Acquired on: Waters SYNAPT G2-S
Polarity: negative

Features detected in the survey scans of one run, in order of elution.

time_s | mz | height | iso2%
175 | 335.169 | 2.3e3 | -
175 | 204.998 | 1.6e3 | -
175 | 419.190 | 1.2e3 | -
175 | 265.083 | 1.1e3 | -
175 | 318.101 | 1.1e3 | -
175 | 463.086 | 1.0e3 | -
175 | 523.144 | 7.7e2 | -
175 | 425.179 | 4.5e2 | -
175 | 402.157 | 3.9e2 | -
175 | 433.170 | 3.8e2 | -
176 | 194.082 | 4.0e3 | -
176 | 138.092 | 3.4e3 | -
176 | 236.095 | 3.4e3 | -
176 | 223.061 | 2.0e3 | -
176 | 847.258 | 1.0e3 | -
176 | 230.139 | 9.5e2 | -
176 | 301.164 | 8.9e2 | -
176 | 371.135 | 8.3e2 | -
176 | 333.191 | 5.1e2 | -
178 | 113.024 | 4.7e3 | -
178 | 528.172 | 2.7e3 | -
178 | 201.113 | 2.4e3 | -
178 | 467.056 | 1.8e3 | -
178 | 204.067 | 1.8e3 | -
178 | 379.160 | 8.5e2 | -
178 | 363.074 | 5.7e2 | -
178 | 255.125 | 5.2e2 | -
178 | 103.004 | 4.7e2 | -
178 | 225.055 | 4.1e2 | -
178 | 360.110 | 3.9e2 | -
179 | 299.055 | 3.3e3 | -
179 | 307.139 | 3.2e3 | -
179 | 477.101 | 3.2e3 | -
179 | 303.108 | 2.3e3 | -
179 | 119.050 | 1.8e3 | -
179 | 375.127 | 1.5e3 | -
179 | 103.055 | 1.3e3 | -
179 | 301.085 | 1.3e3 | -
179 | 221.085 | 7.7e2 | -
179 | 415.140 | 6.6e2 | -
179 | 389.178 | 5.2e2 | -
179 | 349.132 | 3.0e2 | -
180 | 228.124 | 5.1e3 | -
180 | 171.103 | 3.7e3 | -
180 | 416.191 | 3.0e3 | -
180 | 359.133 | 2.5e3 | -
180 | 256.119 | 2.0e3 | -
180 | 595.124 | 1.8e3 | -
180 | 153.092 | 7.0e2 | -
180 | 343.102 | 6.3e2 | -
180 | 397.111 | 5.4e2 | -
180 | 360.072 | 5.1e2 | -
180 | 257.139 | 3.9e2 | -
180 | 367.010 | 3.9e2 | -
181 | 318.137 | 3.6e3 | -
181 | 416.154 | 3.0e3 | 14
181 | 427.195 | 2.3e3 | -
181 | 491.153 | 1.5e3 | -
181 | 465.101 | 9.6e2 | -
181 | 342.098 | 9.2e2 | -
181 | 225.113 | 7.3e2 | -
181 | 338.109 | 5.8e2 | -
181 | 329.123 | 5.7e2 | -
181 | 164.072 | 5.4e2 | -
181 | 215.128 | 4.1e2 | -
181 | 353.019 | 4.1e2 | -
181 | 377.179 | 4.0e2 | -
182 | 245.093 | 5.0e3 | -
182 | 413.143 | 2.2e3 | -
182 | 380.173 | 1.4e3 | -
182 | 239.090 | 1.3e3 | -
182 | 337.057 | 1.3e3 | -
182 | 196.061 | 1.1e3 | -
182 | 1033.200 | 8.3e2 | -
182 | 319.211 | 5.7e2 | -
182 | 1003.188 | 4.7e2 | -
182 | 285.040 | 4.6e2 | -
182 | 304.112 | 3.6e2 | -
182 | 526.033 | 3.2e2 | -
183 | 164.035 | 4.5e3 | -
183 | 120.045 | 2.9e3 | -
183 | 283.060 | 2.0e3 | -
183 | 187.097 | 7.8e2 | -
183 | 427.103 | 3.2e2 | -
184 | 693.128 | 2.7e3 | -
184 | 469.098 | 2.0e3 | -
184 | 129.092 | 1.3e3 | -
184 | 273.171 | 1.0e3 | -
184 | 536.126 | 8.6e2 | -
184 | 531.081 | 6.2e2 | -
184 | 339.071 | 6.0e2 | -
184 | 415.195 | 5.1e2 | -
184 | 305.063 | 3.2e2 | -
185 | 397.149 | 3.2e3 | -
185 | 371.131 | 2.9e3 | -
185 | 475.085 | 1.9e3 | -
185 | 287.150 | 1.5e3 | -
185 | 403.159 | 1.3e3 | -
185 | 341.089 | 1.0e3 | -
185 | 348.150 | 9.5e2 | -
185 | 339.053 | 9.1e2 | -
185 | 295.129 | 7.4e2 | -
185 | 305.159 | 6.7e2 | -
185 | 524.214 | 6.5e2 | -
185 | 461.103 | 5.9e2 | -
185 | 331.139 | 5.8e2 | -
185 | 359.073 | 5.3e2 | -
185 | 457.171 | 3.1e2 | -
186 | 128.108 | 5.3e3 | -
186 | 433.112 | 4.8e3 | -
186 | 199.097 | 3.9e3 | -
186 | 292.046 | 3.6e3 | -
186 | 113.024 | 3.3e3 | -
186 | 503.080 | 2.9e3 | -
186 | 289.165 | 2.1e3 | -
186 | 469.074 | 1.8e3 | -
186 | 155.108 | 1.4e3 | -
186 | 258.134 | 1.3e3 | -
186 | 299.056 | 9.4e2 | -
186 | 515.078 | 7.2e2 | -
186 | 231.087 | 6.5e2 | -
186 | 441.084 | 5.7e2 | -
186 | 379.175 | 5.2e2 | -
186 | 398.112 | 5.2e2 | -
186 | 275.021 | 4.2e2 | -
186 | 257.082 | 3.8e2 | -
186 | 696.175 | 3.2e2 | -
187 | 405.117 | 3.6e3 | -
187 | 565.116 | 1.9e3 | -
187 | 240.124 | 1.9e3 | -
187 | 365.179 | 1.0e3 | -
187 | 518.165 | 8.6e2 | -
187 | 503.151 | 8.2e2 | -
187 | 373.148 | 8.1e2 | -
187 | 223.061 | 8.0e2 | -
187 | 558.133 | 7.0e2 | -
187 | 411.129 | 6.5e2 | -
187 | 372.147 | 5.5e2 | -
187 | 333.117 | 4.6e2 | -
187 | 374.125 | 3.6e2 | -
187 | 392.135 | 3.4e2 | -
187 | 417.166 | 3.3e2 | -
189 | 433.075 | 2.3e3 | -
189 | 124.007 | 7.0e2 | -
189 | 539.118 | 7.0e2 | -
189 | 229.107 | 6.3e2 | -
189 | 334.132 | 4.7e2 | -
189 | 313.165 | 4.6e2 | -
190 | 183.102 | 3.6e3 | -
190 | 211.061 | 1.7e3 | -
190 | 306.137 | 1.6e3 | -
190 | 307.175 | 1.5e3 | -
190 | 615.215 | 8.9e2 | -
190 | 133.069 | 3.9e2 | -
191 | 637.135 | 4.9e3 | 8
191 | 591.167 | 4.8e3 | -
191 | 216.909 | 2.7e3 | -
191 | 404.180 | 2.6e3 | -
191 | 307.139 | 2.0e3 | -
191 | 379.210 | 1.9e3 | -
191 | 735.103 | 1.3e3 | -
191 | 382.187 | 1.0e3 | -
191 | 320.080 | 8.9e2 | -
191 | 489.136 | 6.0e2 | -
191 | 361.128 | 5.9e2 | -
191 | 315.180 | 4.7e2 | -
191 | 282.098 | 4.6e2 | -
191 | 465.100 | 4.3e2 | -
191 | 314.055 | 4.3e2 | -
191 | 167.071 | 3.1e2 | -
192 | 431.190 | 3.1e3 | -
192 | 308.152 | 2.7e3 | -
192 | 248.092 | 2.7e3 | -
192 | 358.149 | 2.1e3 | -
192 | 547.143 | 7.7e2 | -
192 | 262.112 | 7.7e2 | -
192 | 429.173 | 6.8e2 | -
192 | 162.023 | 5.2e2 | -
192 | 273.076 | 4.0e2 | -
192 | 185.119 | 3.4e2 | -
193 | 723.102 | 3.1e3 | -
193 | 439.159 | 2.5e3 | -
193 | 276.090 | 1.8e3 | -
193 | 273.170 | 1.4e3 | -
193 | 365.179 | 1.4e3 | -
193 | 128.035 | 1.2e3 | -
193 | 467.081 | 1.2e3 | -
193 | 449.105 | 1.1e3 | -
193 | 171.102 | 1.1e3 | -
193 | 243.123 | 9.7e2 | -
193 | 349.142 | 9.2e2 | -
193 | 199.134 | 6.1e2 | -
193 | 215.128 | 5.4e2 | -
193 | 559.107 | 4.2e2 | -
193 | 405.175 | 3.5e2 | -
193 | 745.084 | 3.5e2 | -
193 | 317.160 | 3.3e2 | -
193 | 358.136 | 3.1e2 | -
193 | 386.998 | 3.1e2 | -
193 | 311.149 | 3.0e2 | -
194 | 158.061 | 4.8e3 | -
194 | 217.144 | 3.3e3 | -
194 | 403.158 | 2.1e3 | -
194 | 324.014 | 2.1e3 | -
194 | 186.056 | 2.1e3 | -
194 | 461.069 | 2.0e3 | -
194 | 508.218 | 1.5e3 | -
194 | 417.211 | 1.0e3 | -
194 | 142.066 | 8.8e2 | -
194 | 389.142 | 7.7e2 | -
194 | 256.028 | 6.9e2 | -
194 | 647.117 | 6.5e2 | -
194 | 269.104 | 5.9e2 | -
194 | 212.092 | 5.8e2 | -
194 | 502.170 | 5.4e2 | -
194 | 521.126 | 3.6e2 | -
194 | 285.170 | 3.2e2 | -
195 | 401.060 | 4.3e3 | -
195 | 195.113 | 3.4e3 | -
195 | 240.123 | 3.3e3 | -
195 | 347.169 | 2.5e3 | -
195 | 303.095 | 2.4e3 | -
195 | 417.028 | 1.9e3 | -
195 | 375.128 | 1.2e3 | -
195 | 467.056 | 9.7e2 | -
195 | 239.103 | 8.4e2 | -
195 | 535.103 | 6.9e2 | -
195 | 375.165 | 6.3e2 | -
195 | 285.040 | 5.7e2 | -
195 | 329.121 | 4.5e2 | -
195 | 362.087 | 4.4e2 | -
196 | 543.041 | 5.4e3 | -
196 | 269.045 | 4.5e3 | -
196 | 607.125 | 3.4e3 | -
196 | 271.154 | 3.0e3 | -
196 | 359.169 | 2.6e3 | -
196 | 503.117 | 1.7e3 | -
196 | 346.131 | 1.7e3 | -
196 | 385.148 | 1.6e3 | -
196 | 193.035 | 9.1e2 | -
196 | 724.106 | 8.3e2 | -
196 | 362.160 | 8.2e2 | -
196 | 565.021 | 7.2e2 | -
196 | 259.027 | 4.3e2 | -
196 | 229.017 | 3.9e2 | -
197 | 433.111 | 5.3e3 | -
197 | 267.029 | 3.6e3 | -
197 | 175.024 | 3.5e3 | -
197 | 113.024 | 3.4e3 | -
197 | 435.220 | 1.8e3 | -
197 | 541.026 | 1.7e3 | -
197 | 333.153 | 1.1e3 | -
197 | 705.091 | 9.3e2 | -
197 | 301.164 | 5.7e2 | -
197 | 627.139 | 4.5e2 | -
197 | 523.141 | 3.9e2 | -
197 | 369.116 | 3.6e2 | -
197 | 635.119 | 3.4e2 | -
198 | 389.180 | 1.3e3 | -
198 | 531.077 | 1.1e3 | -
198 | 194.927 | 7.4e2 | -
198 | 180.913 | 6.2e2 | -
198 | 595.121 | 3.4e2 | -
198 | 475.087 | 3.2e2 | -
198 | 282.135 | 3.2e2 | -
198 | 245.045 | 3.0e2 | -
200 | 359.133 | 5.1e3 | -
200 | 258.135 | 1.8e3 | -
200 | 276.090 | 1.0e3 | -
200 | 365.086 | 8.2e2 | -
200 | 447.219 | 4.3e2 | -
200 | 218.905 | 3.2e2 | -
201 | 419.096 | 5.2e3 | -
201 | 322.095 | 4.5e3 | -
201 | 420.175 | 1.2e3 | -
201 | 425.180 | 1.0e3 | -
201 | 267.125 | 6.0e2 | -
201 | 273.169 | 4.5e2 | -
201 | 291.000 | 3.5e2 | -
202 | 237.040 | 3.5e3 | -
202 | 356.988 | 2.9e3 | -
202 | 497.067 | 2.4e3 | -
202 | 224.093 | 1.1e3 | -
202 | 240.978 | 1.0e3 | -
202 | 336.963 | 7.9e2 | -
202 | 115.003 | 7.3e2 | -
203 | 597.121 | 3.5e3 | -
203 | 502.014 | 3.2e3 | 13
203 | 478.075 | 1.6e3 | -
203 | 461.071 | 1.2e3 | 23
203 | 466.108 | 1.2e3 | -
203 | 388.178 | 1.2e3 | -
203 | 505.168 | 1.1e3 | -
203 | 383.132 | 1.0e3 | -
203 | 337.997 | 1.0e3 | -
203 | 481.097 | 1.0e3 | -
203 | 252.033 | 8.0e2 | -
203 | 459.116 | 6.9e2 | -
203 | 172.076 | 6.3e2 | -
203 | 499.149 | 4.6e2 | -
203 | 463.119 | 4.2e2 | -
203 | 132.046 | 3.3e2 | -
203 | 352.019 | 3.3e2 | -
204 | 326.030 | 3.1e3 | -
204 | 461.106 | 2.6e3 | -
204 | 113.024 | 2.4e3 | -
204 | 175.025 | 1.9e3 | -
204 | 377.195 | 1.9e3 | -
204 | 218.049 | 1.8e3 | -
204 | 331.138 | 1.6e3 | -
204 | 306.006 | 1.5e3 | -
204 | 447.118 | 1.3e3 | -
204 | 549.081 | 8.4e2 | -
204 | 378.080 | 7.5e2 | -
204 | 334.091 | 5.9e2 | -
204 | 213.998 | 4.2e2 | -
205 | 459.088 | 1.5e3 | -
205 | 197.082 | 1.3e3 | -
205 | 505.132 | 1.2e3 | -
205 | 421.159 | 1.1e3 | -
205 | 497.133 | 5.4e2 | -
206 | 435.220 | 1.9e3 | -
206 | 321.155 | 1.6e3 | -
206 | 219.069 | 1.2e3 | -
206 | 185.081 | 1.2e3 | -
206 | 441.174 | 1.0e3 | -
206 | 137.097 | 7.0e2 | -
206 | 274.069 | 6.2e2 | -
206 | 449.200 | 5.7e2 | -
206 | 497.128 | 5.4e2 | -
206 | 378.153 | 4.1e2 | -
206 | 519.110 | 4.1e2 | -
206 | 323.007 | 3.1e2 | -
206 | 336.040 | 3.1e2 | -
207 | 347.169 | 5.0e3 | 11
207 | 405.210 | 3.1e3 | -
207 | 577.115 | 2.1e3 | 12
207 | 508.219 | 1.0e3 | -
207 | 606.251 | 9.0e2 | -
207 | 330.840 | 7.4e2 | -
207 | 675.079 | 6.8e2 | -
207 | 289.001 | 3.7e2 | -
207 | 401.143 | 3.6e2 | -
207 | 467.114 | 3.4e2 | -
208 | 247.154 | 2.4e3 | -
208 | 186.113 | 1.5e3 | -
208 | 234.974 | 1.3e3 | -
208 | 244.082 | 1.1e3 | -
208 | 362.162 | 9.3e2 | -
208 | 282.134 | 8.4e2 | -
208 | 245.139 | 5.5e2 | -
208 | 285.040 | 5.0e2 | -
208 | 215.128 | 3.6e2 | -
209 | 533.162 | 2.2e3 | -
209 | 291.090 | 2.1e3 | -
209 | 377.143 | 1.8e3 | -
209 | 319.139 | 1.8e3 | -
209 | 265.144 | 1.6e3 | -
209 | 248.096 | 1.6e3 | -
209 | 338.001 | 4.5e2 | -
209 | 527.047 | 3.1e2 | -
211 | 547.072 | 4.7e3 | -
211 | 485.168 | 3.5e3 | -
211 | 273.076 | 2.9e3 | -
211 | 523.122 | 1.8e3 | -
211 | 606.254 | 1.8e3 | -
211 | 487.123 | 1.0e3 | -
211 | 627.098 | 8.9e2 | -
211 | 388.012 | 7.6e2 | -
211 | 621.077 | 6.7e2 | -
211 | 451.113 | 5.9e2 | -
211 | 569.117 | 5.5e2 | -
211 | 333.190 | 4.6e2 | -
211 | 318.137 | 4.4e2 | -
211 | 280.064 | 4.4e2 | -
211 | 607.129 | 4.3e2 | -
211 | 171.067 | 4.1e2 | -
212 | 445.075 | 5.5e3 | -
212 | 455.187 | 3.0e3 | -
212 | 141.092 | 2.4e3 | -
212 | 751.369 | 2.3e3 | -
212 | 531.077 | 8.7e2 | -
212 | 365.085 | 8.7e2 | -
212 | 327.107 | 8.6e2 | -
212 | 369.190 | 8.1e2 | -
212 | 256.154 | 8.1e2 | -
212 | 465.102 | 6.5e2 | -
212 | 628.234 | 6.2e2 | -
212 | 538.079 | 5.9e2 | -
212 | 517.157 | 5.6e2 | -
212 | 543.041 | 4.9e2 | -
212 | 486.115 | 3.1e2 | -
213 | 363.164 | 4.9e3 | -
213 | 380.173 | 2.9e3 | -
213 | 261.134 | 1.3e3 | -
213 | 491.116 | 1.2e3 | -
213 | 483.112 | 9.1e2 | -
213 | 404.172 | 8.1e2 | -
213 | 461.132 | 6.9e2 | -
213 | 389.144 | 6.6e2 | -
